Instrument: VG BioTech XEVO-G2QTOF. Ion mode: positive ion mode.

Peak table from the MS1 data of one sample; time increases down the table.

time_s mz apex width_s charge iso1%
143 706.175 4.4e2 4 - -
143 182.985 2.6e2 8 - -
143 526.161 2.2e2 4 - -
144 706.162 3.5e2 4 - -
144 402.207 2.1e2 4 - -
144 199.059 1.7e2 3 - -
144 334.141 1.6e2 3 - -
144 169.047 6.3e2 3 1 18
144 113.058 5.3e2 3 - -
144 142.121 3.1e2 16 - -
144 125.061 1.8e2 9 - -
144 374.187 1.3e2 7 - -
145 331.077 6.1e2 3 - -
145 356.169 2.7e2 3 - -
145 202.107 5.6e2 3 - -
145 128.948 2.3e2 3 - -
145 280.140 1.3e2 3 - -
145 137.022 4.7e2 3 - -
145 217.159 3.7e2 3 - -
145 370.000 3.3e2 4 - -
145 201.072 2.2e2 1 - -
145 492.146 1.7e2 2 - -
145 280.132 1.4e2 3 - -
146 675.149 1.4e2 5 - -
146 87.043 1.3e2 2 - -
146 163.038 5.1e2 5 - -
146 221.122 4.8e2 3 - -
146 115.039 4.4e2 5 - -
146 234.113 3.7e2 4 - -
146 317.098 3.3e2 3 - -
146 184.096 2.4e2 2 - -
146 113.964 1.9e2 7 - -
146 193.073 1.6e2 5 - -
147 355.150 5.4e2 4 - -
147 182.080 3.0e2 4 - -
147 252.136 6.4e2 3 - -
147 177.054 5.0e2 4 - -
147 481.219 3.3e2 4 - -
147 195.064 3.1e2 4 - -
147 111.019 3.0e2 7 - -
